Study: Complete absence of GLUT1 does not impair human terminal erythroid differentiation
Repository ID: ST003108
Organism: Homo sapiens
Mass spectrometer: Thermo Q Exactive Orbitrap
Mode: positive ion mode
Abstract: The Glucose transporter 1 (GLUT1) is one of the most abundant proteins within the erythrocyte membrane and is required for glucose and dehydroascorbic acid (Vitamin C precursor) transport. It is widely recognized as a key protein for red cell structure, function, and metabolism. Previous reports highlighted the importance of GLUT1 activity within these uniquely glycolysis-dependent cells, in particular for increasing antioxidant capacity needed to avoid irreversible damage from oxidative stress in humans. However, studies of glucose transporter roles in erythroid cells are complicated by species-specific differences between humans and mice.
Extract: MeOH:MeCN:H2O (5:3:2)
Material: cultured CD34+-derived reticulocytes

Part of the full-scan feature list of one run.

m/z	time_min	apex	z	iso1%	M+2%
98.513	1.73	8.9e5	-	-	-
166.050	1.73	4.5e5	-	-	-
520.333	1.73	4.3e5	-	-	-
138.055	1.73	4.1e5	-	-	-
241.204	1.74	2.0e6	2	32	-
114.092	1.74	8.2e5	-	-	-
260.186	1.74	5.2e5	-	-	-
436.211	1.74	3.5e5	-	-	-
215.125	1.75	5.9e5	-	-	-
250.064	1.76	4.6e5	-	-	-
113.097	1.76	4.3e5	-	-	-
355.063	1.78	2.0e6	1	21	4
361.139	1.78	1.0e6	1	20	-
73.066	1.78	4.7e5	1	5	-
186.149	1.78	4.7e5	-	-	-
330.206	1.78	3.9e5	-	-	-
342.264	1.78	1.3e6	1	22	-
346.201	1.78	3.7e5	-	-	-
352.248	1.79	5.9e5	1	20	-
212.092	1.79	4.5e5	-	-	-
172.133	1.79	3.2e5	-	-	-
194.115	1.79	3.1e5	-	-	-
309.126	1.80	2.2e6	1	15	-
353.116	1.80	1.3e6	1	18	-
288.217	1.81	3.8e5	-	-	-
273.167	1.81	7.6e5	1	13	-
251.185	1.81	5.3e5	-	-	-
154.990	1.81	4.8e5	-	-	-
115.076	1.82	5.9e6	1	7	-
97.065	1.82	9.6e5	-	-	-
137.133	1.82	6.4e5	-	-	-
69.071	1.82	5.1e5	-	-	-
172.079	1.82	4.4e5	-	-	-
110.020	1.83	1.1e6	-	-	-
99.513	1.83	1.0e6	-	-	-
188.201	1.83	4.9e5	-	-	-
100.510	1.83	4.0e5	-	-	-
246.243	1.83	1.8e6	1	16	-
112.018	1.83	1.3e6	-	-	-
315.134	1.83	6.0e5	1	18	-
149.045	1.84	9.7e6	1	4	7
190.071	1.84	3.4e6	1	6	7
111.021	1.84	3.3e6	-	-	-
83.061	1.84	1.2e6	1	6	-
167.055	1.84	1.2e6	-	-	-
114.074	1.84	1.1e6	-	-	-
150.044	1.84	9.9e5	-	-	-
115.964	1.84	6.7e5	-	-	-
177.040	1.84	5.8e5	-	-	-
89.507	1.84	5.4e5	-	-	-
151.024	1.84	5.2e5	-	-	-
191.071	1.84	3.3e5	-	-	-
139.988	1.85	1.2e6	1	4	38
156.991	1.85	4.0e5	-	-	-
90.508	1.85	8.5e5	-	-	-
384.292	1.85	6.6e5	1	23	-
309.227	1.85	4.5e5	-	-	-
91.505	1.85	3.3e5	-	-	-
109.102	1.86	1.1e7	1	10	-
615.179	1.86	4.9e6	1	37	8
127.112	1.86	1.3e6	1	9	-
257.222	1.86	7.9e5	1	16	-
163.133	1.86	4.7e5	-	-	-
528.180	1.87	3.2e5	1	23	-
341.196	1.89	4.2e5	-	-	-
285.133	1.89	4.1e5	-	-	-
216.196	1.89	3.6e5	-	-	-
267.122	1.89	3.4e5	-	-	-
274.274	1.89	6.5e6	1	17	2
160.043	1.89	8.9e5	-	-	-
335.106	1.89	7.2e5	1	18	6
200.164	1.89	5.2e5	1	10	-
301.285	1.89	5.1e5	1	17	-
176.071	1.89	4.6e5	-	-	-
462.357	1.89	3.6e5	-	-	-
226.180	1.90	1.9e6	1	14	-
244.191	1.90	6.9e5	-	-	-
266.173	1.90	5.6e5	-	-	-
315.134	1.90	5.5e5	1	18	-
186.131	1.91	1.2e6	1	9	-
427.266	1.91	5.3e5	1	22	-
200.237	1.92	4.8e6	1	14	-
288.289	1.92	7.3e5	1	17	-
214.253	1.94	1.2e7	1	15	1
230.248	1.94	1.0e6	1	15	-
536.336	1.94	7.7e5	1	36	-
343.295	1.94	2.0e6	1	20	-
552.331	1.94	7.6e5	1	37	-
365.277	1.94	4.0e5	1	20	-
240.232	1.94	3.4e5	-	-	-
352.224	1.95	4.9e5	-	-	-
236.162	1.95	4.7e5	1	13	-
166.086	1.96	1.8e6	1	9	-
295.226	1.96	6.5e5	1	19	-
320.294	1.96	5.8e5	1	21	-
302.305	1.96	3.3e5	1	20	-
331.247	1.96	4.7e5	1	19	-
353.229	1.96	4.0e5	1	19	-
304.284	1.96	3.3e5	-	-	-
219.101	1.97	5.7e5	-	-	-
